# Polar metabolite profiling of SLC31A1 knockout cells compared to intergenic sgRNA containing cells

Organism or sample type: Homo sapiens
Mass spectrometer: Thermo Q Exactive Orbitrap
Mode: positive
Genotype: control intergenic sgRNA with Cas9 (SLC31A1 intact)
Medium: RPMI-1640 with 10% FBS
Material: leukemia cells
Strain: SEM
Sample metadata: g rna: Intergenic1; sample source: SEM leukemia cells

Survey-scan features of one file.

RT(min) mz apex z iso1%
0.49 85.076 1.6e6 - -
0.49 98.071 1.2e6 - -
0.49 103.087 5.3e5 - -
0.57 125.090 3.3e5 - -
0.67 156.077 2.2e5 - -
0.81 73.076 5.9e5 - -
0.81 102.066 3.4e5 - -
0.81 154.097 2.6e5 - -
0.81 155.093 2.3e5 - -
0.81 141.077 2.2e5 - -
0.89 237.196 1.3e6 - -
0.89 73.076 4.8e5 - -
0.99 85.076 1.5e6 - -
0.99 103.087 5.8e5 - -
0.99 119.081 2.6e5 - -
0.99 126.103 2.3e5 - -
1.09 151.098 2.8e5 - -
1.20 98.071 1.2e6 - -
1.20 73.076 5.4e5 - -
1.20 137.082 4.6e5 - -
1.20 102.066 4.0e5 - -
1.20 155.093 2.6e5 - -
1.20 154.097 2.5e5 - -
1.20 170.092 2.2e5 - -
1.22 144.982 3.6e5 - -
1.34 85.076 1.5e6 - -
1.34 103.087 4.7e5 - -
1.34 102.066 3.2e5 - -
1.34 119.081 3.0e5 - -
1.34 128.082 2.5e5 - -
1.36 140.082 7.8e5 1 5
1.36 112.087 6.7e5 - -
1.36 137.082 6.7e5 - -
1.36 126.066 4.0e5 - -
1.36 136.087 3.7e5 - -
1.36 151.098 3.6e5 - -
1.36 179.093 3.4e5 - -
1.36 154.097 3.3e5 - -
1.36 155.093 3.2e5 - -
1.36 149.082 3.0e5 - -
1.36 165.077 2.8e5 - -
1.36 156.077 2.7e5 - -
1.36 194.104 2.6e5 - -
1.36 152.082 2.5e5 - -
1.36 163.098 2.5e5 - -
1.36 123.066 2.5e5 - -
1.36 167.093 2.3e5 - -
1.36 193.108 2.3e5 - -
1.36 169.108 2.3e5 - -
1.42 104.071 2.2e6 - -
1.50 884.542 4.0e5 1 79
1.50 194.104 2.8e5 - -
1.52 627.533 1.6e6 1 45
1.52 140.082 1.1e6 - -
1.52 87.623 9.2e5 - -
1.52 887.563 7.6e5 1 73
1.52 605.549 6.6e5 1 42
1.52 84.284 4.1e5 - -
1.52 138.066 4.0e5 - -
1.52 577.519 3.6e5 - -
1.52 385.273 3.2e5 - -
1.52 930.605 3.2e5 - -
1.52 603.534 3.2e5 - -
1.52 928.590 2.6e5 - -
1.52 625.518 2.5e5 - -
1.52 131.082 2.5e5 - -
1.52 161.082 2.3e5 - -
1.52 181.108 2.2e5 - -
1.54 902.392 1.6e6 1 52
1.54 838.557 1.5e6 1 51
1.54 836.543 1.3e6 1 71
1.54 663.453 1.1e6 1 60
1.54 748.523 7.7e5 1 60
1.54 885.365 7.7e5 1 49
1.54 880.584 7.2e5 1 66
1.54 902.573 6.2e5 1 59
1.54 788.540 6.1e5 1 51
1.54 814.559 5.5e5 1 54
1.54 722.509 5.0e5 - -
1.54 819.607 4.6e5 - -
1.54 878.567 4.4e5 1 73
1.54 812.542 4.3e5 - -
1.54 869.371 4.0e5 - -
1.54 821.585 3.5e5 - -
1.54 612.555 3.1e5 - -
1.54 818.568 2.9e5 - -
1.54 544.419 2.9e5 - -
1.54 684.554 2.7e5 - -
1.54 693.327 2.7e5 - -
1.54 686.570 2.6e5 - -
1.54 673.273 2.5e5 - -
1.54 530.403 2.3e5 - -
1.56 676.301 1.7e6 1 24
1.56 794.565 1.5e6 1 66
1.56 658.291 1.1e6 1 38
1.56 858.591 1.1e6 - -
1.56 793.555 1.1e6 - -
1.56 700.570 9.7e5 1 20
1.56 680.478 9.2e5 1 47
1.56 538.519 9.1e5 1 47
1.56 637.303 9.0e5 1 41
1.56 684.201 7.7e5 1 58
1.56 691.311 6.4e5 - -
1.56 692.293 6.4e5 - -
1.56 760.511 5.5e5 - -
1.56 646.255 5.4e5 - -
1.56 762.528 5.1e5 1 55
1.56 610.182 4.8e5 - -
1.56 740.521 4.7e5 - -
1.56 78.174 4.6e5 - -
1.56 411.361 4.6e5 - -
1.56 531.407 4.5e5 - -
1.56 852.553 3.3e5 - -
1.56 433.331 3.1e5 - -
1.56 690.280 3.1e5 - -
1.56 558.434 3.1e5 - -
1.56 313.274 2.6e5 - -
1.56 532.439 2.5e5 - -
1.56 85.394 2.5e5 - -
1.56 521.512 2.5e5 - -
1.56 87.063 2.4e5 - -
1.58 766.571 1.6e6 - -
1.58 112.087 1.4e6 - -
1.58 830.567 1.1e6 1 55
1.58 720.551 1.0e6 - -
1.58 137.082 9.9e5 - -
1.58 822.633 9.5e5 1 58
1.58 136.087 6.9e5 - -
1.58 102.066 6.4e5 - -
1.58 110.071 6.2e5 - -
1.58 754.534 5.4e5 - -
1.58 155.093 5.2e5 - -
1.58 167.034 5.0e5 - -
1.58 86.951 4.7e5 - -
1.58 92.732 4.5e5 - -
1.58 824.613 4.1e5 - -
1.58 141.077 4.0e5 - -
1.58 536.166 3.4e5 - -
1.58 648.271 3.4e5 - -
1.58 152.082 3.3e5 - -
1.58 167.093 3.3e5 - -
1.58 117.066 3.1e5 - -
1.58 726.538 3.1e5 - -
1.58 71.085 2.9e5 - -
1.58 191.093 2.8e5 - -
1.58 388.342 2.8e5 - -
1.58 113.071 2.2e5 - -
1.60 792.587 1.9e6 1 59
1.60 371.315 1.9e6 1 24
1.60 820.619 1.8e6 1 50
1.60 856.581 1.7e6 1 63
1.60 854.567 1.7e6 1 54
1.60 800.613 1.6e6 - -
1.60 724.525 1.5e6 - -
1.60 770.601 1.3e6 - -
1.60 190.050 1.3e6 - -
1.60 778.571 1.1e6 1 57
1.60 804.551 1.1e6 1 51
1.60 798.596 9.6e5 1 54
1.60 672.271 9.1e5 - -
1.60 89.842 8.9e5 - -
1.60 758.220 5.1e5 1 64
1.60 820.582 4.9e5 - -
1.60 89.618 4.8e5 - -
1.60 90.177 4.6e5 - -
1.60 87.175 4.5e5 - -
1.60 778.535 4.5e5 - -
1.60 121.028 4.4e5 - -
1.60 691.544 4.2e5 - -
1.60 764.557 4.0e5 - -
1.60 376.036 2.5e5 - -
1.61 87.399 2.2e6 - -
1.61 792.552 2.2e6 - -
1.61 750.539 2.0e6 1 47
1.61 756.551 2.0e6 1 43
1.61 84.620 1.7e6 - -
1.61 718.536 1.5e6 - -
1.61 798.632 1.4e6 - -
1.61 81.394 1.3e6 - -
1.61 776.553 1.3e6 - -
1.61 87.511 1.1e6 - -
1.61 90.066 9.4e5 - -
1.61 860.613 9.2e5 1 56
1.61 84.284 7.6e5 - -
1.61 81.505 5.9e5 - -
1.61 882.600 5.6e5 1 72
1.61 702.562 5.4e5 - -
1.61 693.560 5.1e5 - -
1.61 688.264 5.0e5 - -
1.61 822.596 4.6e5 - -
1.61 92.508 4.4e5 - -
1.61 82.951 3.9e5 - -
1.61 163.083 3.8e5 - -
1.61 81.618 3.6e5 - -
1.61 84.731 3.2e5 - -
1.61 526.431 3.2e5 - -
1.61 78.503 3.0e5 - -
1.61 738.540 3.0e5 - -
1.61 728.521 2.9e5 - -
1.61 113.132 2.6e5 - -
1.61 226.180 2.5e5 - -
1.63 87.623 1.8e6 - -
1.63 745.556 1.7e6 - -
1.63 767.574 1.0e6 - -
1.63 125.000 9.5e5 - -
1.63 87.734 9.4e5 - -
1.63 369.351 7.8e5 - -
1.63 678.504 7.1e5 1 35
1.63 78.174 6.7e5 - -
1.63 338.341 5.8e5 - -
1.63 89.953 3.8e5 - -
1.63 638.571 3.6e5 - -
1.63 90.290 3.2e5 - -
1.63 78.285 3.2e5 - -
1.63 482.404 2.6e5 - -
1.63 741.523 2.6e5 - -
1.63 89.952 2.5e5 - -
1.63 81.617 2.5e5 - -
1.63 92.620 2.2e5 - -
1.63 92.507 2.2e5 - -
1.63 92.731 2.2e5 - -
1.65 312.326 1.2e6 1 33
1.65 716.556 1.2e6 1 44
1.65 818.603 1.1e6 - -
1.65 84.507 9.3e5 - -
1.65 690.540 8.5e5 - -
1.65 676.452 7.7e5 1 53
1.65 87.398 5.8e5 - -
1.65 742.536 4.9e5 1 60
1.65 859.595 4.7e5 - -
1.65 277.179 4.7e5 - -
1.65 721.555 4.6e5 - -
1.65 810.678 3.7e5 - -
1.65 438.378 3.4e5 - -
1.65 776.642 3.4e5 - -
1.65 712.524 2.8e5 - -
1.65 89.617 2.5e5 - -
1.67 773.586 1.7e6 - -
1.67 704.523 1.6e6 1 48
1.67 770.563 1.5e6 1 54
1.67 796.581 1.2e6 1 62
1.67 650.438 9.2e5 1 42
1.67 675.541 8.5e5 1 48
1.67 725.529 7.0e5 - -
1.67 780.586 6.5e5 1 62
1.67 556.302 5.5e5 - -
1.67 520.509 5.1e5 - -
1.67 622.406 4.6e5 - -
1.67 702.538 4.4e5 - -
1.67 742.572 4.4e5 - -
1.67 424.363 3.9e5 - -
1.67 184.069 3.2e5 - -
1.67 759.605 3.0e5 - -
1.67 506.529 2.7e5 - -
1.67 87.286 2.6e5 - -
1.69 772.618 2.1e6 1 38
1.69 814.684 1.1e6 - -
1.69 400.254 9.2e5 - -
1.69 777.558 8.2e5 - -
1.69 754.567 7.4e5 - -
1.69 275.112 7.4e5 - -
1.69 287.236 7.2e5 - -
1.69 801.617 7.2e5 - -
1.69 97.076 6.7e5 - -
1.69 313.321 5.7e5 - -
1.69 799.636 5.6e5 - -
1.69 817.647 5.2e5 - -
1.69 749.583 4.5e5 - -
1.69 336.326 4.5e5 - -
1.69 170.092 4.2e5 - -
1.69 755.539 3.5e5 - -
1.69 870.691 3.5e5 - -
1.69 89.840 3.3e5 - -
1.69 448.327 3.2e5 - -
1.69 87.846 3.0e5 - -
1.69 756.583 2.6e5 - -
1.71 720.587 1.9e6 1 42
1.71 775.638 1.0e6 - -
1.71 502.040 8.1e5 - -
1.71 771.606 7.8e5 - -
1.71 149.046 7.4e5 - -
1.71 689.557 6.8e5 - -
1.71 864.641 5.9e5 - -
1.71 550.350 5.5e5 - -
1.71 732.582 5.4e5 - -
1.71 338.268 4.4e5 - -
1.71 841.645 4.3e5 - -
1.71 388.211 4.0e5 - -
1.71 275.237 4.0e5 - -
1.71 84.731 3.5e5 - -
1.71 352.320 3.4e5 - -
1.71 156.077 3.4e5 - -
1.71 339.216 3.2e5 - -
1.71 135.117 2.8e5 - -
1.71 728.556 2.3e5 - -
1.73 862.624 1.8e6 1 49
1.73 701.555 1.7e6 - -
1.73 315.103 1.5e6 - -
1.73 736.574 1.2e6 1 24
1.73 376.175 1.2e6 - -
1.73 149.049 1.1e6 - -
1.73 730.572 9.8e5 1 38
1.73 764.602 9.5e5 - -
1.73 466.175 8.5e5 - -
1.73 149.078 8.2e5 - -
1.73 78.174 8.1e5 - -
1.73 449.148 5.9e5 - -
1.73 208.178 4.2e5 - -
1.73 81.392 3.7e5 - -
1.73 870.994 3.5e5 - -
1.73 98.984 3.5e5 - -
1.73 87.509 3.3e5 - -
1.73 298.201 2.7e5 - -
1.73 462.966 2.6e5 - -
1.75 352.159 1.8e6 - -
1.75 530.288 1.5e6 1 33
1.75 406.999 1.4e6 - -
1.75 692.556 1.1e6 - -
1.75 731.604 9.2e5 - -
1.75 425.010 8.6e5 - -
1.75 87.734 8.3e5 - -
1.75 378.968 8.3e5 - -
1.75 719.540 7.8e5 - -
1.75 749.621 7.3e5 - -
1.75 678.469 7.3e5 - -
1.75 392.253 6.2e5 - -
1.75 648.627 6.2e5 - -
1.75 572.334 6.0e5 - -
1.75 717.589 5.2e5 - -
1.75 554.287 4.6e5 - -
1.75 664.526 4.5e5 - -
1.75 78.779 3.6e5 - -
1.75 329.138 3.2e5 - -
1.75 692.523 2.7e5 - -
1.77 774.634 2.1e6 - -
1.77 267.195 1.2e6 - -
1.77 387.192 1.2e6 - -
1.77 281.174 1.0e6 - -
1.77 329.005 8.1e5 - -
1.77 438.971 7.3e5 - -
1.77 106.013 7.1e5 - -
1.77 776.607 6.7e5 - -
1.77 866.037 6.5e5 - -
1.77 787.662 5.9e5 - -
1.77 629.548 4.4e5 - -
1.77 608.391 4.4e5 - -
1.77 329.211 3.9e5 - -
1.77 733.590 3.8e5 - -
1.77 285.184 3.0e5 - -
1.79 233.153 2.1e6 1 22
1.79 303.231 1.5e6 1 23
1.79 279.159 1.4e6 1 22
1.79 73.076 1.2e6 - -
1.79 282.206 1.0e6 - -
1.79 305.247 8.6e5 - -
1.79 446.992 7.8e5 - -
1.79 327.008 7.7e5 - -
1.79 148.052 6.8e5 - -
1.79 346.164 6.0e5 - -
1.79 802.628 5.7e5 - -
1.79 471.071 5.5e5 - -
1.79 497.343 4.9e5 - -
1.79 842.658 4.4e5 - -
1.79 309.206 4.1e5 - -
1.79 482.323 4.0e5 - -
1.79 175.148 3.7e5 - -
1.79 510.392 3.6e5 - -
1.79 343.187 3.5e5 - -
1.79 291.195 3.5e5 - -
1.79 211.180 3.3e5 - -
1.79 508.303 3.0e5 - -
1.79 82.955 2.8e5 - -
1.81 284.222 1.8e6 - -
1.81 319.226 1.3e6 - -
1.81 218.139 1.2e6 - -
1.81 816.643 1.1e6 - -
1.81 315.138 7.9e5 - -
1.81 215.143 6.8e5 - -
1.81 209.117 6.1e5 - -
1.81 295.226 5.7e5 - -
1.81 249.185 5.1e5 - -
1.81 171.138 5.0e5 - -
1.81 162.076 4.7e5 - -
1.81 107.085 4.6e5 - -
1.81 279.231 4.5e5 - -
1.81 189.164 4.5e5 - -
1.81 782.600 4.2e5 - -
1.81 297.242 3.6e5 - -
1.81 211.169 3.4e5 - -
1.81 528.272 3.2e5 - -
1.82 524.371 1.9e6 1 39
1.82 263.164 1.4e6 - -
1.82 315.195 1.2e6 1 23
1.82 149.073 9.8e5 - -
1.82 118.067 8.4e5 - -
1.82 353.078 6.6e5 - -
1.82 277.216 6.1e5 - -
1.82 266.183 5.7e5 - -
1.82 258.148 5.3e5 - -
1.82 237.112 5.1e5 - -
